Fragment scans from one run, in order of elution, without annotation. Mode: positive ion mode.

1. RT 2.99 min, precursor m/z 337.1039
{"mz": [109.0244, 145.0201, 147.1149, 177.0552, 177.0785, 181.8789, 203.0034, 204.0052, 212.0762, 225.0849, 234.0130, 235.0482, 251.0076, 260.0664, 284.0311, 286.0418, 294.9135, 295.0797, 305.0751, 312.9085, 312.9342, 313.2006, 315.0945, 316.1129, 317.0138, 317.0507, 317.0764, 324.3175, 325.9464, 331.1965, 337.1029],
 "intensity": [4, 10, 6, 11, 4, 5, 5, 6, 3, 4, 4, 3, 7, 4, 5, 5, 5, 3, 6, 4, 6, 3, 6, 2, 3, 7, 6, 3, 4, 5, 100]}

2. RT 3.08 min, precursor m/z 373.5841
{"mz": [124.9885, 142.9997, 147.0431, 153.0175, 161.0116, 170.9925, 171.0293, 182.9949, 201.0037, 203.0188, 206.9933, 219.0155, 231.0226, 237.0300, 243.0178, 259.0451, 261.0288, 263.0447, 269.0003, 273.0752, 274.0781, 275.0810, 279.0381, 319.0714, 327.1543, 347.0450, 347.0747, 353.0573, 365.0765, 366.0696],
 "intensity": [3, 5, 14, 48, 3, 5, 4, 4, 3, 6, 4, 3, 5, 3, 6, 3, 4, 3, 4, 100, 25, 5, 3, 10, 4, 7, 4, 4, 17, 5]}

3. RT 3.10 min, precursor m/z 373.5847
{"mz": [129.0548, 147.0432, 153.0186, 154.0215, 182.9956, 189.0071, 203.0215, 219.0121, 237.0325, 243.0199, 261.0272, 273.0759, 274.0818, 311.0523, 319.0757, 327.1611, 347.0435, 365.0756],
 "intensity": [4, 9, 33, 4, 4, 3, 6, 4, 4, 6, 4, 100, 15, 7, 4, 3, 3, 15]}

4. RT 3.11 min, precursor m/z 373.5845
{"mz": [85.0269, 119.0492, 142.9986, 147.0438, 148.0480, 149.0115, 153.0178, 154.0229, 185.0079, 189.0090, 200.9807, 201.0056, 203.0224, 207.0300, 215.0235, 221.0228, 237.0269, 237.0992, 243.0201, 244.0418, 261.0385, 273.0741, 274.0354, 274.0781, 279.0325, 286.1209, 299.0447, 323.0661, 327.1567, 329.0349, 353.0710, 354.0677, 354.1160, 354.9148, 355.8728, 365.0721],
 "intensity": [12, 9, 6, 9, 9, 4, 45, 13, 8, 8, 4, 7, 10, 4, 5, 7, 9, 4, 5, 4, 7, 100, 4, 22, 4, 4, 11, 4, 17, 4, 8, 4, 6, 4, 4, 24]}

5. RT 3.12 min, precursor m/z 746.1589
{"mz": [153.0190, 175.0758, 177.0505, 181.0490, 185.0079, 191.0679, 192.0735, 203.0747, 207.0615, 209.0784, 245.0301, 273.0334, 273.0711, 279.0417, 311.0316, 317.0560, 329.0339, 347.0413, 355.1160, 365.0497, 365.0707, 371.0474, 372.0435, 389.0648, 415.0758, 417.1524, 425.0511, 487.1962, 491.0900, 517.0920, 637.1492, 655.1635, 685.2377, 705.1221, 723.1442, 724.1399],
 "intensity": [15, 14, 15, 29, 17, 24, 18, 12, 14, 14, 16, 15, 12, 20, 18, 15, 18, 22, 13, 23, 23, 15, 16, 20, 17, 44, 18, 14, 14, 13, 50, 13, 12, 34, 100, 39]}

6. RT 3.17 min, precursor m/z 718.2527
{"mz": [121.0662, 131.0487, 137.0590, 138.8644, 149.0567, 151.0392, 163.0754, 167.0711, 177.0520, 180.0688, 181.0494, 181.0863, 191.0707, 192.0698, 193.0896, 201.0535, 203.0692, 209.0799, 210.0887, 223.0413, 236.0860, 263.1024, 271.0569, 312.0880, 325.0695, 329.1355, 330.1016, 355.1165, 356.1197, 357.1348, 387.0955, 387.1457, 388.1517, 417.1617, 429.0727, 469.1997],
 "intensity": [6, 6, 16, 3, 6, 17, 4, 8, 13, 4, 12, 5, 48, 5, 4, 4, 4, 100, 8, 3, 4, 4, 8, 4, 4, 3, 4, 8, 5, 5, 6, 58, 14, 9, 4, 3]}

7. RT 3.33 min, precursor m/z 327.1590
{"mz": [118.8465, 119.0348, 134.9418, 149.0508, 155.0857, 169.9183, 173.0312, 177.0511, 182.1605, 195.1007, 201.0097, 203.0193, 207.0735, 212.0547, 217.0466, 221.1857, 227.0705, 239.0667, 239.0910, 240.0699, 245.0232, 253.0314, 253.0773, 255.0646, 257.0709, 259.0982, 263.9106, 270.0954, 271.1052, 273.1110, 281.9145, 285.1224, 288.1251, 297.1106, 312.1365, 327.1621],
 "intensity": [7, 9, 7, 9, 8, 8, 7, 13, 12, 7, 8, 11, 12, 9, 13, 8, 19, 22, 10, 7, 10, 11, 15, 19, 12, 14, 7, 10, 12, 18, 7, 9, 9, 9, 8, 100]}

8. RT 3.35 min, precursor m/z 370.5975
{"mz": [128.0612, 137.0616, 145.0325, 147.0378, 149.0269, 166.9079, 167.0667, 175.0384, 176.9835, 177.0409, 192.0199, 192.0424, 201.0469, 203.0697, 207.0681, 208.0678, 209.8681, 216.9729, 237.0292, 271.0526, 275.0381, 279.0662, 280.0531, 282.1301, 301.0739, 301.6867, 305.0894, 309.0755, 317.0391, 325.1115, 326.0784, 327.1525, 335.0828, 343.0306, 347.0532, 363.2231],
 "intensity": [12, 12, 14, 29, 15, 15, 12, 40, 11, 13, 11, 20, 13, 14, 100, 16, 11, 11, 12, 14, 12, 15, 14, 16, 15, 14, 15, 15, 14, 52, 13, 15, 11, 16, 18, 16]}

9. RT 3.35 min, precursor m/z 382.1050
{"mz": [115.0401, 137.0631, 177.0543, 195.0186, 205.0607, 234.0663, 237.0248, 241.0443, 243.0171, 248.0508, 254.0489, 255.0340, 262.0347, 264.0754, 265.0888, 281.0713, 285.0330, 285.9715, 293.0764, 307.0931, 322.0801, 325.1075, 326.0713, 326.1073, 327.0746, 335.0784, 336.0770, 337.0734, 337.1080, 345.0453, 347.0812, 350.0831, 354.0502, 355.1292, 362.0567, 363.0625],
 "intensity": [4, 4, 4, 4, 4, 4, 4, 4, 6, 4, 7, 4, 5, 4, 4, 4, 6, 4, 12, 4, 4, 23, 11, 7, 7, 100, 16, 4, 5, 8, 8, 11, 4, 4, 4, 8]}

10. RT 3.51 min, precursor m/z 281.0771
{"mz": [121.0621, 150.1325, 171.0248, 172.0514, 183.0362, 184.0340, 214.9227, 230.1675, 238.9419, 250.0874, 262.0970, 271.1024, 281.0812],
 "intensity": [18, 10, 13, 10, 11, 11, 13, 16, 14, 12, 12, 14, 100]}

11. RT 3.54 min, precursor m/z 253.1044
{"mz": [105.0708, 123.0420, 133.0318, 137.0565, 153.0777, 164.0801, 179.0669, 180.0719, 182.9724, 184.9751, 191.0201, 193.0563, 193.9356, 194.9614, 195.0645, 213.9326, 227.9540, 229.0843, 230.2205, 231.1131, 234.8575, 234.9435, 235.9813, 237.8376, 248.8647, 251.0638, 253.1041],
 "intensity": [11, 37, 10, 51, 11, 10, 44, 11, 10, 10, 8, 10, 7, 11, 15, 7, 11, 7, 9, 12, 4, 26, 8, 4, 9, 4, 100]}

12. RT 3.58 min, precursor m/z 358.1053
{"mz": [85.0278, 98.9746, 121.0656, 124.9905, 129.0536, 147.0606, 153.0167, 161.0597, 170.9969, 182.9986, 185.0159, 188.9856, 190.0366, 201.0014, 203.0189, 206.9904, 219.0154, 225.0013, 237.0262, 243.0183, 245.0608, 253.0573, 259.0454, 287.0909, 288.0975, 308.0729, 317.0774, 319.0498, 325.0403, 326.0828, 327.0799, 335.0879, 336.0919, 343.0465, 344.0485, 347.1001],
 "intensity": [20, 5, 5, 4, 12, 7, 28, 22, 4, 4, 4, 5, 7, 5, 5, 5, 17, 9, 13, 7, 4, 6, 6, 48, 9, 5, 74, 6, 7, 47, 4, 100, 9, 25, 5, 7]}

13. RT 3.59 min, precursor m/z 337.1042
{"mz": [85.0270, 103.1238, 114.9632, 129.0471, 153.0145, 167.0039, 177.0068, 181.0089, 187.0235, 194.9014, 201.0058, 203.0699, 214.0482, 225.0089, 231.0686, 235.2610, 253.0555, 254.0642, 255.0937, 257.0501, 258.8970, 262.0565, 264.0726, 272.9198, 273.0131, 275.0141, 278.0664, 287.0486, 287.0947, 290.8652, 294.9162, 314.8081, 326.0800, 332.7225, 335.0894, 337.1028],
 "intensity": [11, 6, 3, 6, 10, 4, 5, 4, 4, 4, 7, 4, 4, 8, 4, 4, 11, 5, 6, 3, 4, 6, 4, 3, 4, 4, 3, 3, 27, 5, 4, 4, 8, 4, 16, 100]}

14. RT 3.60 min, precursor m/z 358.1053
{"mz": [85.0261, 98.9752, 101.0734, 110.9736, 121.0621, 137.0581, 147.0643, 151.0737, 153.0184, 181.0418, 195.0241, 203.0196, 203.0740, 207.0147, 219.0163, 236.9787, 237.0216, 240.9975, 243.0137, 245.0260, 253.0525, 273.0441, 283.0312, 287.0918, 288.0849, 291.0406, 299.0611, 305.0481, 306.0848, 317.0768, 321.0577, 326.0860, 335.0894, 343.0495, 344.0996, 358.1060],
 "intensity": [27, 8, 10, 10, 10, 7, 12, 8, 44, 8, 15, 7, 7, 21, 13, 8, 13, 14, 23, 8, 26, 8, 11, 55, 13, 10, 9, 8, 8, 58, 11, 60, 100, 38, 18, 8]}

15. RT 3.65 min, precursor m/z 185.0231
{"mz": [75.0248, 83.0553, 113.9633, 125.9930, 127.9780, 133.9815, 134.9799, 135.1238, 142.9855, 143.9962, 145.1069, 154.0468, 157.0353, 159.9673, 160.9491, 161.0360, 161.0767, 161.0978, 162.0065, 163.0088, 163.1137, 163.9377, 163.9595, 170.0411, 172.9655, 173.0490, 174.9670, 179.0464, 180.9837, 181.1153, 181.1300, 182.0509],
 "intensity": [13, 11, 11, 11, 10, 37, 14, 14, 29, 19, 15, 10, 12, 19, 10, 27, 10, 13, 19, 21, 35, 9, 14, 100, 59, 10, 16, 79, 9, 16, 16, 11]}

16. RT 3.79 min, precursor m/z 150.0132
{"mz": [89.0596, 98.9995, 104.0091, 108.9857, 110.0021, 122.0128, 128.0126, 131.0476, 133.9276, 144.9880, 146.0292, 150.0133],
 "intensity": [13, 9, 10, 10, 12, 7, 10, 9, 8, 13, 15, 100]}

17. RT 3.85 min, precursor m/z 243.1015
{"mz": [95.0482, 122.0664, 131.0463, 160.0503, 167.0143, 167.0416, 175.0412, 181.0360, 182.0715, 189.0544, 200.0856, 201.0506, 201.0941, 203.0743, 210.0718, 211.0681, 213.0536, 220.9353, 223.0428, 226.9994, 227.0731, 230.0592, 243.0985],
 "intensity": [12, 9, 32, 11, 10, 6, 12, 9, 10, 60, 7, 19, 13, 9, 12, 9, 9, 10, 17, 14, 21, 10, 100]}

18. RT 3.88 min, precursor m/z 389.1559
{"mz": [127.0329, 130.0643, 169.9829, 170.0654, 175.1917, 177.0883, 187.1125, 196.1110, 201.0007, 215.8855, 228.0666, 240.0816, 263.0832, 280.8466, 290.0276, 291.9706, 295.0368, 302.1187, 319.0086, 325.1282, 329.9600, 338.9034, 349.1447, 349.7916, 351.0623, 360.6504, 365.1405, 370.6791, 371.6963, 373.1904, 375.0023, 377.1826, 382.6614, 383.0533, 387.1605, 389.1558],
 "intensity": [11, 58, 8, 14, 6, 8, 8, 8, 8, 6, 8, 9, 9, 8, 7, 8, 8, 7, 10, 8, 14, 12, 11, 7, 9, 7, 8, 13, 7, 10, 8, 13, 9, 7, 9, 100]}

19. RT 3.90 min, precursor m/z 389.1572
{"mz": [123.0404, 130.0638, 139.1121, 145.0532, 147.0361, 176.0353, 177.0279, 177.0537, 181.0535, 182.0613, 193.0601, 238.0854, 250.0509, 268.0580, 269.9199, 275.0426, 286.0774, 287.1045, 302.1208, 307.8856, 316.1052, 317.0713, 320.8998, 323.1125, 338.1389, 354.1480, 362.1660, 364.1962, 371.0527, 376.1422, 376.6793, 377.1684, 377.9359, 379.1110, 386.6708, 389.1567],
 "intensity": [6, 33, 5, 7, 5, 5, 7, 8, 6, 6, 5, 6, 5, 7, 10, 5, 5, 7, 5, 6, 6, 6, 6, 7, 5, 10, 6, 5, 9, 8, 7, 11, 5, 5, 7, 100]}

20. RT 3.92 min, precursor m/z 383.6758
{"mz": [124.0338, 130.0862, 201.1745, 205.0880, 225.7688, 226.0961, 233.0899, 238.0599, 242.0485, 259.1228, 283.0943, 287.1377, 288.1491, 289.1479, 297.0674, 297.1526, 313.1367, 322.1391, 340.1701, 351.6771, 355.0651, 360.6658, 361.1389, 361.1870, 361.6736, 368.4350, 368.6770, 369.1609, 369.6744, 370.1810, 374.6717, 375.1690, 375.6809, 376.6967, 381.2722, 383.6764],
 "intensity": [1, 1, 1, 1, 1, 1, 1, 1, 2, 1, 1, 1, 1, 1, 2, 2, 1, 1, 1, 1, 1, 1, 2, 1, 1, 1, 3, 1, 2, 1, 13, 4, 1, 1, 1, 100]}

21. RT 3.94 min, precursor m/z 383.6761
{"mz": [121.1035, 131.0827, 142.0610, 150.0658, 153.0464, 154.1615, 157.0809, 158.0628, 179.0261, 194.0723, 228.1310, 240.0494, 250.0870, 268.0984, 273.1439, 281.0298, 287.0808, 292.0577, 293.0812, 297.0952, 302.9297, 313.1442, 317.0606, 318.1373, 321.1527, 342.0136, 342.8071, 360.0890, 369.1718, 369.6814, 374.6724, 375.1783, 375.6547, 376.6609, 377.1734, 383.6761],
 "intensity": [3, 4, 4, 3, 4, 3, 4, 4, 4, 4, 3, 3, 3, 4, 3, 4, 3, 4, 3, 3, 4, 5, 3, 4, 4, 3, 3, 3, 4, 4, 19, 6, 4, 3, 3, 100]}

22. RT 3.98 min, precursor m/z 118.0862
{"mz": [116.9725, 118.0853, 118.1238],
 "intensity": [7, 100, 29]}

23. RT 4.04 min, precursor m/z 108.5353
{"mz": [87.0043, 95.0317, 96.0017, 105.0122],
 "intensity": [100, 29, 34, 34]}

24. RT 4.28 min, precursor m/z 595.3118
{"mz": [86.0940, 119.0672, 120.0772, 128.1061, 146.0360, 146.0589, 156.1006, 162.0527, 223.0784, 231.1481, 259.1428, 265.0850, 274.0314, 275.1381, 279.8918, 282.1126, 295.1593, 296.1719, 301.1541, 321.1430, 337.1035, 354.0870, 369.1362, 395.1837, 400.3094, 407.0600, 414.2318, 415.2367, 440.1790, 440.2153, 441.2203, 444.1943, 492.2163, 560.5222, 577.1605, 595.3144],
 "intensity": [7, 10, 7, 28, 8, 35, 14, 5, 6, 9, 30, 8, 6, 12, 6, 19, 10, 7, 10, 13, 17, 10, 7, 6, 7, 7, 7, 6, 11, 45, 19, 6, 6, 9, 6, 100]}

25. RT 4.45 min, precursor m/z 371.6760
{"mz": [178.0828, 203.0752, 217.0902, 220.1082, 243.1261, 257.1009, 259.1296, 268.1281, 270.1201, 271.1311, 285.1397, 293.1291, 296.9365, 298.1458, 299.1343, 305.1343, 310.1578, 313.1588, 314.1525, 320.6553, 326.6548, 327.1581, 327.6505, 328.1173, 328.1469, 336.1654, 340.6554, 341.1522, 349.6613, 350.1628, 352.1584, 353.0872, 357.6779, 362.6678, 363.1743, 371.6769],
 "intensity": [2, 2, 2, 2, 2, 2, 2, 2, 2, 2, 2, 2, 2, 2, 3, 2, 2, 2, 2, 2, 5, 6, 8, 2, 4, 4, 7, 3, 15, 7, 2, 2, 2, 6, 3, 100]}

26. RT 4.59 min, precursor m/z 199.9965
{"mz": [84.9601, 129.0716, 130.0784, 135.9750, 140.9625, 143.0462, 150.9517, 156.0237, 157.0618, 158.0031, 162.9409, 165.0686, 168.9648, 174.9815, 175.9758, 176.0155, 176.9800, 181.1005, 181.9825, 184.9606, 185.0431, 193.9886, 194.0512, 194.9350, 194.9868, 198.0553, 199.9975],
 "intensity": [7, 7, 12, 9, 12, 6, 7, 9, 9, 19, 8, 6, 7, 9, 20, 10, 33, 6, 8, 12, 27, 10, 9, 9, 22, 11, 100]}

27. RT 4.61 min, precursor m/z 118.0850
{"mz": [97.0126, 118.0853],
 "intensity": [18, 100]}

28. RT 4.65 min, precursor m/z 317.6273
{"mz": [95.0480, 97.9923, 105.0756, 115.9994, 135.0766, 139.0487, 157.1019, 177.1430, 208.0915, 213.0856, 215.0916, 216.1056, 217.0617, 218.0890, 223.1509, 225.0569, 229.1004, 230.1160, 231.0686, 234.0943, 236.1202, 237.0961, 238.1067, 243.1044, 252.1015, 254.0978, 259.0832, 265.0794, 269.1045, 273.0837, 274.1047, 276.2082, 278.1089, 283.0991, 288.1056, 295.1151],
 "intensity": [16, 20, 14, 19, 28, 15, 17, 16, 16, 19, 15, 16, 27, 20, 25, 19, 25, 21, 17, 36, 22, 16, 100, 27, 89, 15, 18, 17, 44, 21, 30, 16, 18, 96, 15, 30]}

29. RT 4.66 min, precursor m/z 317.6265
{"mz": [95.0118, 124.0161, 130.0795, 131.0565, 135.0836, 139.0026, 147.0787, 150.0643, 156.9979, 157.0304, 164.0214, 179.0762, 184.0592, 187.0545, 199.0897, 212.0980, 213.0860, 215.0820, 224.1071, 225.0833, 227.0656, 229.0965, 234.0854, 238.1000, 243.0971, 252.0994, 265.0921, 274.0961, 274.1477, 275.1208, 283.1002, 283.2321, 283.9267, 292.1225, 295.1114, 310.3587],
 "intensity": [21, 18, 15, 14, 14, 14, 18, 15, 15, 16, 14, 38, 14, 16, 14, 14, 17, 20, 15, 14, 17, 48, 43, 36, 34, 44, 31, 21, 20, 29, 100, 15, 19, 14, 17, 14]}

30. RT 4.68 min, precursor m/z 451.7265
{"mz": [100.9656, 149.0610, 193.0297, 221.1462, 221.1891, 229.0928, 247.1055, 247.1472, 259.1331, 260.1193, 284.1318, 297.1122, 299.1206, 310.1465, 319.0052, 320.8376, 360.1690, 364.1742, 367.1850, 368.8839, 370.8786, 381.1555, 381.2019, 388.7040, 388.8949, 402.2130, 414.8506, 415.7143, 429.2116, 434.9446, 437.7260, 438.2277, 444.8374, 449.7052, 450.1714, 451.7286],
 "intensity": [4, 3, 3, 4, 4, 7, 4, 5, 4, 3, 3, 4, 4, 4, 3, 4, 4, 4, 6, 6, 3, 4, 8, 4, 6, 3, 4, 5, 3, 5, 7, 7, 4, 4, 3, 100]}

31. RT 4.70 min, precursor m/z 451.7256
{"mz": [129.0489, 130.0660, 191.0750, 224.1143, 225.0926, 240.0619, 241.1389, 258.7272, 259.1005, 285.3550, 287.1367, 288.8722, 291.8967, 294.9635, 299.9319, 309.6652, 319.0478, 333.7069, 340.4034, 341.2122, 345.6551, 346.1700, 366.1824, 381.1905, 388.6958, 395.1699, 403.2143, 405.1583, 409.2186, 415.2277, 420.6960, 424.2446, 425.0644, 437.7401, 442.7200, 451.7245],
 "intensity": [3, 3, 2, 3, 3, 2, 2, 3, 3, 2, 2, 2, 2, 2, 2, 2, 3, 3, 3, 2, 4, 3, 5, 3, 2, 4, 6, 2, 4, 3, 2, 3, 3, 4, 2, 100]}

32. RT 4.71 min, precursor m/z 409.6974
{"mz": [86.0968, 130.0647, 131.0663, 151.0170, 170.0403, 170.0608, 259.0962, 283.1459, 286.0689, 305.1570, 312.1471, 330.6561, 331.1707, 331.6723, 337.1626, 339.1623, 341.1471, 345.1657, 345.6743, 351.1716, 354.1790, 359.1703, 360.1837, 360.6870, 374.1813, 374.6949, 395.6976, 396.1979, 400.6903, 402.6956, 409.6972],
 "intensity": [1, 11, 1, 1, 1, 1, 1, 1, 1, 1, 1, 1, 1, 1, 1, 1, 1, 1, 1, 1, 1, 1, 2, 1, 1, 1, 2, 2, 1, 1, 100]}

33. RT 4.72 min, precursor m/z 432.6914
{"mz": [130.0651, 164.0668, 173.0726, 201.0460, 208.0902, 212.0705, 224.0833, 237.0651, 245.0396, 259.1069, 259.1237, 261.1129, 266.0878, 278.0407, 283.1149, 298.0952, 319.1211, 327.1395, 342.0552, 354.6578, 359.1028, 367.1632, 368.1601, 368.7691, 369.1617, 369.8814, 370.6634, 378.1972, 383.1622, 395.9767, 401.7104, 407.0547, 415.6801, 419.7062, 423.6884, 432.6909],
 "intensity": [25, 5, 3, 3, 3, 3, 2, 4, 3, 2, 2, 2, 3, 2, 3, 2, 2, 2, 3, 2, 3, 3, 9, 2, 6, 3, 3, 3, 4, 3, 2, 2, 3, 3, 4, 100]}

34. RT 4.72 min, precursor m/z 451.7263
{"mz": [130.0606, 149.0049, 170.0926, 213.0531, 214.1087, 231.0892, 234.0854, 258.1389, 267.1406, 309.2075, 310.0701, 310.1478, 314.6620, 315.1361, 324.9995, 345.6668, 346.8260, 353.1743, 359.6613, 366.1847, 392.7123, 402.3145, 402.7053, 403.1551, 403.2058, 403.3520, 403.7065, 408.2104, 411.8531, 433.6855, 436.2097, 437.7299, 438.2271, 441.6835, 444.8453, 451.7266],
 "intensity": [9, 3, 2, 3, 3, 2, 2, 3, 3, 4, 2, 7, 2, 3, 3, 4, 3, 3, 2, 2, 4, 3, 20, 3, 8, 3, 5, 3, 2, 2, 2, 3, 7, 2, 3, 100]}

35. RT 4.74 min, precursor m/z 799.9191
{"mz": [256.1451, 268.1660, 284.1379, 301.1631, 373.1895, 374.1771, 384.2007, 397.2216, 409.6968, 410.1990, 410.6972, 418.1750, 468.2652, 510.3123, 525.2791, 526.2781, 575.3345, 581.3313, 590.3077, 596.3260, 629.3068, 639.3703, 646.3711, 652.3793, 667.3534, 703.3854, 704.4037, 710.4155, 752.4319, 774.4230, 775.4229, 780.4395, 781.4438, 782.4468, 783.4517, 799.9147],
 "intensity": [16, 5, 22, 4, 5, 4, 5, 10, 100, 33, 7, 4, 4, 7, 6, 4, 7, 5, 4, 5, 4, 7, 7, 4, 10, 8, 4, 4, 6, 36, 9, 79, 32, 11, 4, 35]}

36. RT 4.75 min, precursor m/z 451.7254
{"mz": [133.1043, 140.0166, 187.0762, 196.1124, 225.1176, 227.0567, 235.0943, 261.1336, 274.1103, 293.1222, 311.1116, 335.1685, 337.1559, 344.1463, 345.6589, 345.6835, 359.6723, 367.0552, 368.8724, 380.8750, 388.1728, 388.2081, 388.9348, 389.2089, 396.8479, 398.8626, 401.7006, 402.1928, 402.7070, 403.2001, 415.0688, 429.2347, 437.7313, 438.2219, 442.1985, 451.7249],
 "intensity": [4, 3, 3, 3, 4, 3, 3, 4, 4, 3, 3, 3, 4, 4, 4, 3, 5, 3, 3, 3, 3, 4, 4, 3, 3, 4, 4, 4, 14, 6, 3, 3, 7, 3, 3, 100]}

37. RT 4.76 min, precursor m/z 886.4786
{"mz": [217.1275, 231.0932, 290.0529, 314.2278, 314.8573, 321.1541, 337.1859, 353.0983, 409.6994, 437.1537, 499.1465, 522.3163, 534.1782, 591.3209, 610.2338, 640.7126, 648.1406, 654.6502, 725.4014, 743.7120, 745.6737, 752.4202, 753.2725, 759.4235, 787.4673, 803.4379, 810.6663, 814.6930, 842.4774, 858.4956, 859.5000, 860.4993, 861.5261, 865.5070, 867.9852, 886.4784],
 "intensity": [4, 3, 4, 4, 4, 4, 4, 6, 7, 5, 3, 5, 5, 3, 3, 3, 4, 4, 5, 5, 4, 3, 3, 4, 5, 5, 3, 3, 4, 4, 8, 5, 3, 8, 5, 100]}

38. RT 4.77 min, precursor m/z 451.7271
{"mz": [192.0797, 195.1047, 210.9084, 211.0822, 235.0870, 241.1177, 257.1332, 266.9464, 267.1056, 270.1269, 280.1499, 291.1297, 294.0312, 301.0724, 311.1233, 320.9073, 327.1677, 330.1509, 346.1350, 350.8733, 352.6752, 352.8683, 353.8625, 359.1580, 371.1061, 372.8924, 388.8953, 388.9261, 402.7129, 403.1975, 407.0220, 417.1974, 421.3298, 437.7358, 438.2339, 451.7274],
 "intensity": [5, 4, 5, 5, 4, 5, 4, 4, 4, 4, 4, 4, 4, 4, 4, 5, 4, 4, 5, 4, 5, 4, 4, 4, 6, 5, 6, 4, 4, 4, 5, 6, 5, 6, 4, 100]}

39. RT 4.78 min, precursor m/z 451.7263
{"mz": [195.0614, 226.9508, 241.1016, 252.1145, 254.1128, 260.1271, 278.0576, 290.8976, 297.0598, 304.1685, 316.6697, 328.1352, 332.1407, 342.0641, 350.6819, 355.1670, 364.9289, 370.8759, 374.9020, 378.1747, 383.2057, 387.8649, 388.8517, 388.8840, 390.9529, 391.8414, 394.0859, 394.1787, 400.3489, 425.0858, 428.8576, 429.1314, 429.7185, 443.7433, 444.2484, 451.7259],
 "intensity": [3, 3, 3, 3, 3, 4, 3, 3, 4, 3, 3, 3, 3, 3, 4, 4, 4, 7, 4, 3, 3, 3, 4, 3, 3, 3, 3, 4, 4, 5, 3, 4, 4, 3, 5, 100]}

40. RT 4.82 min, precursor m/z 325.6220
{"mz": [98.9846, 121.0297, 133.0629, 159.0659, 161.0554, 167.0126, 177.0597, 185.0981, 202.0759, 213.0087, 217.0508, 218.0607, 225.0581, 227.0523, 227.2514, 229.0508, 237.0681, 245.0840, 256.0752, 257.0778, 264.0821, 271.1126, 279.1726, 282.0949, 285.1032, 285.1206, 287.0084, 290.0531, 290.0794, 293.0875, 294.1059, 297.0766, 297.1224, 302.1610, 303.9561, 313.0916],
 "intensity": [40, 57, 40, 68, 41, 56, 38, 40, 46, 41, 57, 48, 44, 48, 40, 46, 75, 40, 43, 40, 52, 71, 48, 40, 48, 44, 46, 44, 48, 62, 65, 46, 70, 43, 52, 100]}

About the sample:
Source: Citrus sinensis
Mass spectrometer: maXis 4G
Preparation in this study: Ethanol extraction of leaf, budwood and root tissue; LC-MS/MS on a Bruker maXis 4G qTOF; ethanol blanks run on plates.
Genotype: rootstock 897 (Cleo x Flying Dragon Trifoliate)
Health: Survivor
Setting: orchard grove
Extract: ethanol
Disease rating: 2.5
Strain: Ruby Red scion
Material: Budwood
Data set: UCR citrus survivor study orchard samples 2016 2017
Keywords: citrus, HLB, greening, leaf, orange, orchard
